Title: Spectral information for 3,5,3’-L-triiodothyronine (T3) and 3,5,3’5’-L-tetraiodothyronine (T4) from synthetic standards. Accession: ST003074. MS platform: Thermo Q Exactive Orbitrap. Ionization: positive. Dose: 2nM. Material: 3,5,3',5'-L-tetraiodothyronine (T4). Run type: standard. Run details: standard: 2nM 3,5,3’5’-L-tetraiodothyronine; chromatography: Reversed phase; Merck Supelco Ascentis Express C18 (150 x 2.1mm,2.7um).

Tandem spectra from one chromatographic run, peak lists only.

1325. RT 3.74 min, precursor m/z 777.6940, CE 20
```text
1) 57.1874(0.60)
2) 57.2400(0.68)
3) 79.3435(0.69)
4) 82.3611(0.87)
5) 116.5405(0.79)
6) 168.3442(0.85)
7) 501.2915(1.00)
```

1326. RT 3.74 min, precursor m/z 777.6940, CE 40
```text
1) 54.9830(0.57)
2) 61.1079(0.62)
3) 85.6046(0.81)
4) 91.6428(0.99)
5) 91.6478(1.00)
6) 95.8131(0.80)
7) 132.4677(0.65)
8) 176.5928(0.69)
9) 248.5694(0.71)
10) 753.2164(0.90)
```

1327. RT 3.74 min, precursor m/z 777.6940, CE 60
```text
1) 73.9143(0.81)
2) 107.1213(0.68)
3) 481.9305(0.81)
4) 487.4430(0.89)
5) 760.2693(1.00)
```

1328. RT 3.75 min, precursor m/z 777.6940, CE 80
```text
1) 55.0408(0.77)
2) 149.0257(0.92)
3) 183.0449(0.89)
4) 240.8949(0.86)
5) 258.7584(0.82)
6) 483.3191(0.86)
7) 618.7059(1.00)
```

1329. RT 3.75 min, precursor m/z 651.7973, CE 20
```text
1) 68.9772(0.90)
2) 76.0582(0.97)
3) 88.0436(1.00)
4) 108.0906(0.99)
```

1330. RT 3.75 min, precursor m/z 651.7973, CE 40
```text
1) 50.6705(0.59)
2) 55.4955(0.61)
3) 78.4416(0.72)
4) 83.1750(0.73)
5) 91.6443(1.00)
6) 125.1351(0.89)
7) 152.6460(0.76)
8) 278.2634(0.87)
```

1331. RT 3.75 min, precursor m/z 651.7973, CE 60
```text
1) 66.9749(0.62)
2) 117.9039(0.76)
3) 209.7619(0.67)
4) 239.2074(0.74)
5) 255.0250(0.80)
6) 340.1519(0.79)
7) 364.3776(0.85)
8) 461.6588(1.00)
9) 487.1682(0.77)
10) 505.2575(0.77)
```

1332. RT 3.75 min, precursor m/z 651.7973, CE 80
```text
1) 51.0248(0.69)
2) 54.0565(0.74)
3) 73.9134(0.86)
4) 96.8789(0.95)
5) 111.0409(0.84)
6) 310.2390(1.00)
```

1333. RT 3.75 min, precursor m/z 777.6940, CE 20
```text
1) 58.9787(0.70)
2) 152.1430(0.83)
3) 253.8180(0.88)
4) 431.3501(1.00)
```

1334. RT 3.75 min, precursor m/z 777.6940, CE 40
```text
1) 55.9837(0.65)
2) 266.2857(0.89)
3) 340.3733(0.96)
4) 517.6203(1.00)
5) 541.7435(0.89)
6) 770.4793(0.89)
```

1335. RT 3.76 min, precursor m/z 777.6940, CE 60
```text
1) 54.5991(0.63)
2) 58.6441(0.64)
3) 64.8216(0.66)
4) 66.9303(0.57)
5) 91.6442(1.00)
6) 205.6342(0.70)
7) 327.3195(0.81)
```

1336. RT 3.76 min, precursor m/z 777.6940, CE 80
```text
1) 58.3976(0.68)
2) 72.6192(0.70)
3) 91.6441(1.00)
4) 102.8124(0.65)
5) 180.6954(0.79)
6) 245.6952(0.73)
7) 426.8431(0.91)
8) 518.4060(0.81)
```
